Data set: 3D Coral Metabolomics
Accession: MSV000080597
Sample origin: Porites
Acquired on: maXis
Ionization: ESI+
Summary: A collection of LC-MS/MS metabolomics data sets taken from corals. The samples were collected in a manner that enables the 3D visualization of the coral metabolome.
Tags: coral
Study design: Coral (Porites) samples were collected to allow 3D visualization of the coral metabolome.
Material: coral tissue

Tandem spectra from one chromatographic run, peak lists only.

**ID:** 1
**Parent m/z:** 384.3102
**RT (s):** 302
mz 384.309 intens 999
mz 359.235 intens 118
mz 266.253 intens 134
mz 251.053 intens 155
mz 239.089 intens 143
mz 236.000 intens 128
mz 188.077 intens 115
mz 181.109 intens 109
mz 180.887 intens 126
mz 159.007 intens 107
mz 153.099 intens 107
mz 152.999 intens 107
mz 131.082 intens 113
mz 125.036 intens 145
END

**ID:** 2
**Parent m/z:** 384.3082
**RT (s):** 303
mz 384.308 intens 999
mz 365.318 intens 78
mz 365.185 intens 80
mz 343.176 intens 118
mz 340.284 intens 87
mz 337.200 intens 75
mz 325.301 intens 111
mz 190.069 intens 109
mz 176.033 intens 91
mz 174.019 intens 89
mz 163.025 intens 107
mz 150.884 intens 71
mz 123.078 intens 121
mz 89.941 intens 78
END

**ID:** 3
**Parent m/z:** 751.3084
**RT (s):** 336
mz 661.114 intens 30
mz 595.082 intens 46
mz 440.884 intens 31
mz 439.205 intens 49
mz 438.195 intens 294
mz 437.193 intens 999
mz 436.974 intens 28
mz 418.877 intens 26
mz 367.171 intens 26
mz 340.155 intens 32
mz 338.109 intens 33
mz 337.106 intens 131
mz 261.827 intens 33
mz 119.087 intens 27
END

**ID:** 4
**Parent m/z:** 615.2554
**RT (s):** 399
mz 512.087 intens 61
mz 382.118 intens 63
mz 338.109 intens 178
mz 337.105 intens 999
mz 336.999 intens 58
mz 335.129 intens 120
mz 307.361 intens 64
mz 302.142 intens 60
mz 301.142 intens 100
mz 296.358 intens 69
mz 294.039 intens 68
mz 268.108 intens 77
mz 216.961 intens 57
mz 126.029 intens 58
END

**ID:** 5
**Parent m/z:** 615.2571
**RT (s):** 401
mz 579.207 intens 80
mz 566.296 intens 84
mz 499.054 intens 84
mz 456.692 intens 102
mz 372.151 intens 74
mz 371.164 intens 121
mz 338.107 intens 174
mz 337.152 intens 88
mz 337.104 intens 999
mz 301.150 intens 75
mz 267.246 intens 95
mz 259.997 intens 87
mz 250.801 intens 75
mz 237.104 intens 83
END

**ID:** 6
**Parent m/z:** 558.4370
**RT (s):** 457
mz 558.434 intens 441
mz 357.162 intens 78
mz 338.117 intens 78
mz 337.098 intens 103
mz 314.779 intens 80
mz 302.996 intens 105
mz 286.137 intens 98
mz 257.268 intens 212
mz 256.264 intens 999
mz 179.108 intens 88
mz 167.047 intens 90
mz 164.935 intens 93
mz 103.096 intens 110
mz 102.094 intens 101
END

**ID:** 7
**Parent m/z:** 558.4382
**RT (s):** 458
mz 558.438 intens 888
mz 433.143 intens 84
mz 401.256 intens 73
mz 257.268 intens 289
mz 256.265 intens 999
mz 242.953 intens 72
mz 226.943 intens 80
mz 215.012 intens 73
mz 214.934 intens 77
mz 212.238 intens 70
mz 208.260 intens 75
mz 102.094 intens 84
mz 88.076 intens 89
mz 80.947 intens 68
END

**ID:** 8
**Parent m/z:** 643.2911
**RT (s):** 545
mz 643.290 intens 999
mz 520.502 intens 129
mz 518.492 intens 111
mz 512.204 intens 168
mz 510.203 intens 134
mz 510.176 intens 108
mz 502.494 intens 117
mz 280.274 intens 111
mz 262.263 intens 155
mz 244.840 intens 111
mz 227.995 intens 117
mz 200.955 intens 117
mz 174.050 intens 108
mz 95.088 intens 114
END

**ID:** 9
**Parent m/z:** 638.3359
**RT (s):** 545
mz 622.311 intens 329
mz 621.311 intens 783
mz 566.250 intens 309
mz 565.246 intens 673
mz 510.190 intens 502
mz 509.183 intens 999
mz 453.117 intens 358
mz 335.176 intens 599
mz 279.116 intens 414
mz 272.211 intens 284
mz 271.205 intens 258
mz 223.054 intens 537
mz 215.140 intens 298
mz 147.113 intens 335
END

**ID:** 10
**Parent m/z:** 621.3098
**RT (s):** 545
mz 618.013 intens 149
mz 565.241 intens 145
mz 510.191 intens 161
mz 509.184 intens 574
mz 397.059 intens 277
mz 347.249 intens 169
mz 339.115 intens 145
mz 279.115 intens 216
mz 271.203 intens 220
mz 241.064 intens 157
mz 223.051 intens 999
mz 213.166 intens 187
mz 185.144 intens 132
mz 167.052 intens 138
END

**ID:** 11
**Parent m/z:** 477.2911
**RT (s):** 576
mz 473.769 intens 539
mz 337.113 intens 557
mz 309.102 intens 760
mz 271.206 intens 539
mz 263.090 intens 592
mz 242.277 intens 999
mz 228.243 intens 716
mz 212.099 intens 530
mz 208.062 intens 548
mz 197.980 intens 557
mz 184.891 intens 725
mz 175.001 intens 557
mz 135.005 intens 539
mz 124.095 intens 619
END

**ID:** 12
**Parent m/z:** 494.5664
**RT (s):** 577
mz 494.566 intens 999
mz 365.171 intens 148
mz 342.948 intens 95
mz 317.094 intens 118
mz 309.104 intens 167
mz 283.169 intens 99
mz 271.209 intens 99
mz 265.164 intens 96
mz 253.044 intens 161
mz 244.846 intens 99
mz 207.123 intens 96
mz 190.037 intens 99
mz 184.887 intens 104
mz 172.115 intens 112
END

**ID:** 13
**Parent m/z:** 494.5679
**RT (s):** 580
mz 494.570 intens 999
mz 431.214 intens 54
mz 413.348 intens 45
mz 275.165 intens 46
mz 270.314 intens 63
mz 260.027 intens 41
mz 253.038 intens 52
mz 251.041 intens 43
mz 249.107 intens 46
mz 184.891 intens 53
mz 176.070 intens 61
mz 173.034 intens 41
mz 130.957 intens 48
mz 121.104 intens 46
END

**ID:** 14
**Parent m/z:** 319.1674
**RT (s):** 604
mz 319.167 intens 999
mz 317.253 intens 134
mz 295.096 intens 143
mz 287.150 intens 120
mz 278.140 intens 120
mz 249.121 intens 165
mz 237.106 intens 234
mz 225.114 intens 110
mz 213.118 intens 354
mz 212.107 intens 143
mz 200.111 intens 160
mz 132.044 intens 124
mz 111.045 intens 115
mz 107.061 intens 244
END

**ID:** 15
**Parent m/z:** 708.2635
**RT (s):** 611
mz 708.266 intens 91
mz 671.211 intens 97
mz 670.235 intens 327
mz 669.234 intens 436
mz 668.238 intens 457
mz 667.765 intens 91
mz 667.237 intens 999
mz 653.189 intens 112
mz 651.204 intens 110
mz 420.711 intens 93
mz 404.828 intens 87
mz 318.032 intens 95
mz 216.921 intens 123
mz 211.092 intens 90
END

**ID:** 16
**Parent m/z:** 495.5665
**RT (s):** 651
mz 495.570 intens 999
mz 327.991 intens 235
mz 254.101 intens 246
mz 250.127 intens 231
mz 247.975 intens 327
mz 237.082 intens 231
mz 233.028 intens 342
mz 224.008 intens 250
mz 177.137 intens 228
mz 174.995 intens 231
mz 169.030 intens 250
mz 162.996 intens 298
mz 148.009 intens 239
mz 133.087 intens 265
END

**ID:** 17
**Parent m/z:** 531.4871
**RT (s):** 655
mz 531.485 intens 999
mz 529.415 intens 116
mz 343.228 intens 126
mz 295.097 intens 116
mz 293.971 intens 133
mz 271.019 intens 116
mz 256.003 intens 111
mz 213.041 intens 141
mz 212.038 intens 111
mz 190.026 intens 139
mz 165.928 intens 118
mz 162.047 intens 112
mz 138.906 intens 116
mz 96.923 intens 116
END

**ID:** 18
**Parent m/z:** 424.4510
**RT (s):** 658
mz 424.448 intens 999
mz 365.193 intens 146
mz 295.212 intens 126
mz 252.880 intens 124
mz 228.234 intens 209
mz 226.219 intens 108
mz 211.092 intens 112
mz 200.197 intens 198
mz 193.085 intens 122
mz 184.882 intens 108
mz 165.056 intens 115
mz 162.998 intens 112
mz 113.094 intens 133
mz 80.948 intens 151
END

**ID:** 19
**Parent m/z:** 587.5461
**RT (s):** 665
mz 587.546 intens 999
mz 403.141 intens 92
mz 397.176 intens 93
mz 388.959 intens 95
mz 365.157 intens 116
mz 338.112 intens 155
mz 292.690 intens 92
mz 248.881 intens 95
mz 209.141 intens 95
mz 205.161 intens 99
mz 158.966 intens 93
mz 148.009 intens 99
mz 147.021 intens 92
mz 135.002 intens 168
END

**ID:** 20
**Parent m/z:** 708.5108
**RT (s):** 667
mz 665.469 intens 147
mz 664.453 intens 208
mz 663.454 intens 960
mz 609.403 intens 191
mz 608.400 intens 260
mz 607.390 intens 898
mz 552.336 intens 412
mz 551.329 intens 999
mz 495.266 intens 710
mz 248.934 intens 120
mz 231.118 intens 129
mz 216.929 intens 173
mz 206.888 intens 120
mz 190.020 intens 166
END

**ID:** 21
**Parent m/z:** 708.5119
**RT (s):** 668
mz 664.451 intens 410
mz 663.453 intens 673
mz 608.395 intens 313
mz 607.392 intens 999
mz 552.334 intens 379
mz 551.332 intens 684
mz 496.269 intens 434
mz 495.268 intens 418
mz 277.170 intens 119
mz 269.096 intens 103
mz 259.124 intens 103
mz 244.020 intens 106
mz 206.897 intens 165
mz 188.934 intens 109
END

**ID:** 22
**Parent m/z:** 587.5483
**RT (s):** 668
mz 587.547 intens 999
mz 520.267 intens 192
mz 337.107 intens 170
mz 329.157 intens 156
mz 301.182 intens 181
mz 223.100 intens 184
mz 218.930 intens 156
mz 216.925 intens 248
mz 200.987 intens 173
mz 181.005 intens 189
mz 177.106 intens 173
mz 124.086 intens 184
mz 104.992 intens 161
mz 104.013 intens 170
END

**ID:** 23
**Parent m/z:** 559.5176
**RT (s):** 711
mz 559.516 intens 999
mz 557.551 intens 160
mz 454.254 intens 175
mz 294.950 intens 148
mz 267.172 intens 160
mz 227.135 intens 168
mz 226.956 intens 156
mz 208.886 intens 177
mz 196.866 intens 143
mz 195.104 intens 143
mz 172.016 intens 195
mz 165.929 intens 148
mz 152.010 intens 151
mz 44.971 intens 170
END

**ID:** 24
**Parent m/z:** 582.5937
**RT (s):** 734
mz 537.536 intens 521
mz 299.308 intens 743
mz 283.283 intens 345
mz 282.280 intens 999
mz 281.296 intens 182
mz 280.160 intens 129
mz 269.132 intens 129
mz 263.965 intens 129
mz 263.065 intens 131
mz 226.960 intens 135
mz 218.921 intens 155
mz 175.038 intens 129
mz 158.964 intens 165
mz 149.090 intens 149
END

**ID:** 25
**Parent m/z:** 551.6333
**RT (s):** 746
mz 551.632 intens 999
mz 356.993 intens 197
mz 298.345 intens 213
mz 290.919 intens 203
mz 286.969 intens 186
mz 264.935 intens 200
mz 251.132 intens 190
mz 233.065 intens 246
mz 233.045 intens 256
mz 224.918 intens 226
mz 214.014 intens 190
mz 172.055 intens 183
mz 161.014 intens 193
mz 133.089 intens 190
END

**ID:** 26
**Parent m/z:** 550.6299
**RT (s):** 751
mz 550.629 intens 999
mz 374.257 intens 145
mz 344.239 intens 141
mz 337.113 intens 135
mz 233.024 intens 212
mz 216.923 intens 177
mz 195.972 intens 158
mz 175.955 intens 139
mz 174.014 intens 135
mz 166.093 intens 139
mz 165.123 intens 135
mz 162.052 intens 198
mz 123.053 intens 139
mz 104.009 intens 135
END

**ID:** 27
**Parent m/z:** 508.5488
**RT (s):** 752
mz 508.549 intens 999
mz 505.674 intens 128
mz 505.312 intens 149
mz 464.357 intens 126
mz 309.038 intens 124
mz 291.222 intens 163
mz 265.075 intens 121
mz 256.264 intens 247
mz 255.058 intens 121
mz 219.099 intens 131
mz 138.907 intens 133
mz 135.082 intens 188
mz 133.093 intens 158
mz 80.949 intens 160
END

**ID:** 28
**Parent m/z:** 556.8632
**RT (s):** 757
mz 501.274 intens 635
mz 430.237 intens 666
mz 405.201 intens 687
mz 404.909 intens 853
mz 290.943 intens 635
mz 281.997 intens 677
mz 226.946 intens 937
mz 221.195 intens 801
mz 218.925 intens 895
mz 216.927 intens 677
mz 205.080 intens 635
mz 184.991 intens 708
mz 176.072 intens 666
mz 158.963 intens 999
END

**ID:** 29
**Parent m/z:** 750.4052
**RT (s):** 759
mz 750.406 intens 91
mz 712.384 intens 372
mz 711.379 intens 621
mz 710.385 intens 397
mz 709.381 intens 999
mz 371.147 intens 101
mz 367.069 intens 101
mz 339.797 intens 96
mz 234.026 intens 98
mz 233.075 intens 95
mz 226.953 intens 121
mz 216.920 intens 102
mz 190.021 intens 134
mz 158.964 intens 204
END

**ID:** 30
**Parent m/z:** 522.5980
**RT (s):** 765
mz 522.601 intens 999
mz 399.061 intens 150
mz 347.191 intens 120
mz 318.994 intens 150
mz 315.245 intens 114
mz 308.121 intens 140
mz 265.903 intens 114
mz 232.984 intens 153
mz 197.075 intens 120
mz 195.985 intens 114
mz 191.071 intens 120
mz 173.024 intens 128
mz 162.994 intens 128
mz 124.088 intens 122
END

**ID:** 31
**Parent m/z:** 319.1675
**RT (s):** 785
mz 319.168 intens 999
mz 279.120 intens 72
mz 278.139 intens 181
mz 277.144 intens 102
mz 236.106 intens 220
mz 235.097 intens 75
mz 215.132 intens 74
mz 215.103 intens 89
mz 213.115 intens 292
mz 212.102 intens 77
mz 200.121 intens 68
mz 176.110 intens 66
mz 153.063 intens 69
mz 124.088 intens 87
END

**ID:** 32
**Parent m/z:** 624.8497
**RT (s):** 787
mz 422.882 intens 172
mz 356.768 intens 97
mz 352.902 intens 219
mz 331.020 intens 97
mz 308.118 intens 110
mz 253.228 intens 99
mz 226.953 intens 999
mz 224.020 intens 152
mz 218.923 intens 248
mz 216.925 intens 631
mz 216.087 intens 108
mz 192.219 intens 116
mz 158.966 intens 333
mz 80.947 intens 122
END
